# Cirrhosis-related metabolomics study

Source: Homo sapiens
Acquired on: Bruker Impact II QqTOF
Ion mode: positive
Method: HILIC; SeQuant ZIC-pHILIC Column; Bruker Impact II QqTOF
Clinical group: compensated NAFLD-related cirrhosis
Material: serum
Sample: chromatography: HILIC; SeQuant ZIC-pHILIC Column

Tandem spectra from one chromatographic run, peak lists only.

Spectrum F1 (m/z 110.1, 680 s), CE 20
  83.1:100

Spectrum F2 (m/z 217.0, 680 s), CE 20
  99.0:100
  117.0:29

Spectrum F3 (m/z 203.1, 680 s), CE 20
  85.0:77
  119.0:100

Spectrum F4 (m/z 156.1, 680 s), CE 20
  82.1:9
  83.1:22
  93.0:9
  95.1:10
  99.0:10
  110.1:100
  111.1:6
  156.1:8

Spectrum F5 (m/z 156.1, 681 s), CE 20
  81.0:4
  82.1:9
  83.1:22
  93.0:7
  95.1:11
  99.0:12
  110.1:100
  111.1:8
  156.1:10

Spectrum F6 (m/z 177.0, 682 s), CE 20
  118.1:100

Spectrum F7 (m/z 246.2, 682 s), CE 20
  88.1:22
  106.1:23
  246.2:100

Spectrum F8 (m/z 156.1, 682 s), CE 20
  82.1:10
  83.1:22
  93.0:13
  95.1:10
  99.0:6
  110.1:100
  111.1:6
  156.1:8

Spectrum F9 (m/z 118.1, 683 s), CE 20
  118.1:100

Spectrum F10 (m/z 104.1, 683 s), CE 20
  104.1:100

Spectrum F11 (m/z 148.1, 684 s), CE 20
  84.0:100
  102.1:24

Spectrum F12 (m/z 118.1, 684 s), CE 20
  118.1:100

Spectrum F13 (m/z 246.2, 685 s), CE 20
  88.1:17
  106.1:16
  246.2:100

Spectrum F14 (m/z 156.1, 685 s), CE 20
  82.1:9
  83.1:20
  93.0:14
  95.1:10
  99.0:9
  110.1:100
  111.1:6
  156.1:12

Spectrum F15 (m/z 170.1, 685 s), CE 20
  96.1:31
  109.1:28
  124.1:100
  170.1:31

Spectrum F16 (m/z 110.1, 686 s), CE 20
  82.1:100
  83.1:76

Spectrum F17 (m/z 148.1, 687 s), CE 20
  84.0:100
  102.1:25

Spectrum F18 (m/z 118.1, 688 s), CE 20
  118.1:100

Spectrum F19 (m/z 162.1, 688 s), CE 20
  162.1:100

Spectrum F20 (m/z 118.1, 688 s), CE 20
  118.1:100

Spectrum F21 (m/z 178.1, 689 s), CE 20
  118.1:100

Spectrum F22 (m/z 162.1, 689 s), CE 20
  162.1:100

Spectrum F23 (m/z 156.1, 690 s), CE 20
  68.1:2
  82.1:7
  83.1:22
  93.0:11
  95.1:9
  99.0:6
  110.1:100
  111.1:3
  111.1:7
  156.1:11

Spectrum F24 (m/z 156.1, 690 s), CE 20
  68.1:3
  82.1:7
  83.1:21
  93.0:15
  95.1:10
  99.0:7
  110.1:100
  111.1:5
  156.1:8

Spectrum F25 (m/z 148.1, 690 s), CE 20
  84.0:100
  102.1:23
  130.1:18

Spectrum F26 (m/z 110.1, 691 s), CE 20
  82.1:94
  83.1:100

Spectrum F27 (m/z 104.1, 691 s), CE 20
  104.1:100

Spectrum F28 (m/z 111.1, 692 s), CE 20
  82.1:100

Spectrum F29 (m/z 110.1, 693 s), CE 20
  81.0:51
  82.1:100
  83.1:52
  110.1:64

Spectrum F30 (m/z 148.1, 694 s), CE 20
  84.0:100
  102.1:46

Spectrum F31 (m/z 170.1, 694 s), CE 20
  83.1:23
  96.1:20
  124.1:100

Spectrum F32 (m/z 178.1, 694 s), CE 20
  118.1:100

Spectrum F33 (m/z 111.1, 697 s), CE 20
  83.1:100

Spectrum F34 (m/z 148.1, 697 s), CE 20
  84.0:100
  102.1:20

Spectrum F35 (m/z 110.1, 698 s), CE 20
  82.1:91
  83.1:100
  110.1:57

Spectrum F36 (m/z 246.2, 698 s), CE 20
  246.2:100

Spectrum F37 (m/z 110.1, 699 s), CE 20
  82.1:100
  83.1:82
  110.1:55

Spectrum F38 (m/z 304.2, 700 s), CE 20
  175.1:51
  304.2:100

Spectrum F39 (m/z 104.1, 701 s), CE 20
  104.1:100

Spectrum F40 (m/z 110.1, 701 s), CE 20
  82.1:100
  83.1:90
  110.1:78

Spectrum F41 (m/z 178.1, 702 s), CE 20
  118.1:100

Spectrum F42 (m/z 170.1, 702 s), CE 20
  96.1:55
  109.1:29
  124.1:100

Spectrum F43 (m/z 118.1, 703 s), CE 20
  118.1:100

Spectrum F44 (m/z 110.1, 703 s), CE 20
  82.1:100
  83.1:85

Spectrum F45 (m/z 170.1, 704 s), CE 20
  96.1:38
  124.1:100
  170.1:33

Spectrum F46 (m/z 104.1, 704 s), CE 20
  104.1:100

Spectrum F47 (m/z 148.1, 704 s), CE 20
  84.0:100

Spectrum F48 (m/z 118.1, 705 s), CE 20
  118.1:100

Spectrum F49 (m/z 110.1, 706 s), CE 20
  81.0:50
  82.1:99
  83.1:100
  110.1:52

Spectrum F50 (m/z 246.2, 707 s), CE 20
  70.1:17
  81.1:18
  228.2:18
  246.2:100

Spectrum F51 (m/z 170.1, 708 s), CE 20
  96.1:33
  109.1:26
  124.1:100
  170.1:32

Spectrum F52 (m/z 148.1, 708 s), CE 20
  84.0:100

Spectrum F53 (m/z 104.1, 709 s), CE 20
  104.1:100

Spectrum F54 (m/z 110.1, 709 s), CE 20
  81.0:42
  82.1:100
  83.1:80
  110.1:43

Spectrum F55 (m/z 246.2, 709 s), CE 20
  88.1:21
  106.1:18
  246.2:100

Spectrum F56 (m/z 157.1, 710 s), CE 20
  81.0:4
  82.1:6
  83.1:21
  93.0:13
  95.1:7
  99.0:3
  110.1:100
  111.1:6

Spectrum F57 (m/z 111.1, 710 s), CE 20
  82.1:89
  83.1:64
  111.1:100

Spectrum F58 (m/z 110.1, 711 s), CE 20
  82.1:100
  83.1:88
  93.0:45
  110.1:62

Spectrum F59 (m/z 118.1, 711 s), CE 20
  118.1:100

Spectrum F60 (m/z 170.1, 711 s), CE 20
  96.1:29
  109.1:30
  124.1:100

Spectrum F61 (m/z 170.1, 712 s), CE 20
  96.1:50
  124.1:100
  170.1:33

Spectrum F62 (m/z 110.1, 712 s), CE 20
  81.0:36
  82.1:100
  83.1:83
  110.1:48

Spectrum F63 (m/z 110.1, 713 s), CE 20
  82.1:100
  83.1:79
  110.1:49

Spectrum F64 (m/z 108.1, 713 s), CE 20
  81.0:100
  82.1:64
  83.1:59

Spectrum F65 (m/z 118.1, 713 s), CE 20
  118.1:100

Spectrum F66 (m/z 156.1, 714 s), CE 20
  68.1:3
  81.0:3
  82.1:9
  83.1:28
  93.0:12
  95.1:10
  99.0:3
  110.1:100
  111.1:7
  156.1:11

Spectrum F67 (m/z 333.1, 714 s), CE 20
  178.1:100

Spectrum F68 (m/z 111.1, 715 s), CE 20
  82.1:85
  83.1:100
  111.1:45

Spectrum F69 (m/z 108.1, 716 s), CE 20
  81.0:100
  82.1:62
  83.1:84

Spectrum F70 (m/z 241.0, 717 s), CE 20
  74.0:55
  120.0:100
  152.0:74

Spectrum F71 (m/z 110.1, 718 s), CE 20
  81.0:33
  82.1:100
  83.1:55
  110.1:53

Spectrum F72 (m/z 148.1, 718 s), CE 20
  84.0:100

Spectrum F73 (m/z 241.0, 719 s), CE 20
  74.0:40
  74.0:92
  120.0:100
  122.0:57
  152.0:97

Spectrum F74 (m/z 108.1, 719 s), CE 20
  81.0:100
  82.1:56
  83.1:54

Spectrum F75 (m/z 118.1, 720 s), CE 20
  118.1:100

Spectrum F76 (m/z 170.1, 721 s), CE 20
  96.1:73
  109.1:30
  124.1:100

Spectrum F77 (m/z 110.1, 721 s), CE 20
  81.0:48
  82.1:77
  83.1:100
  110.1:39

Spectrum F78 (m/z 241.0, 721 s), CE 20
  74.0:31
  74.0:48
  120.0:100
  122.0:39
  152.0:77
  241.0:22

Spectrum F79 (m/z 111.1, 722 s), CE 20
  81.0:29
  82.1:100
  83.1:70
  111.1:57

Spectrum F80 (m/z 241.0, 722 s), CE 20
  74.0:37
  74.0:70
  120.0:100
  122.0:38
  152.0:91

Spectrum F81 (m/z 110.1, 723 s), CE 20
  81.0:37
  82.1:100
  83.1:74
  110.1:36

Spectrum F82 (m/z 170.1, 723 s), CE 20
  96.1:73
  109.1:40
  124.1:100
  170.1:34

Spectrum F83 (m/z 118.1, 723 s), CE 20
  118.1:100

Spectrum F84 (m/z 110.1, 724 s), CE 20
  81.0:56
  82.1:100
  83.1:100
  110.1:66

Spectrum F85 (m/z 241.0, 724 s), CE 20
  74.0:26
  74.0:70
  120.0:100
  122.0:41
  152.0:61
  241.0:22

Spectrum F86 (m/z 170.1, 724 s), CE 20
  96.1:66
  124.1:100
  170.1:30

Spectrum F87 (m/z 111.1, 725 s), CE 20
  81.0:43
  82.1:97
  83.1:100
  111.1:57

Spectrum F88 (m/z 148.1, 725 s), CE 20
  84.0:100

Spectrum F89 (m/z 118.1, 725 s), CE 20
  118.1:100

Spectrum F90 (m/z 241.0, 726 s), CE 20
  74.0:30
  74.0:100
  120.0:83
  122.0:51
  152.0:85
  241.0:21

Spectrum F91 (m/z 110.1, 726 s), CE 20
  81.0:24
  82.1:100
  83.1:59
  110.1:39
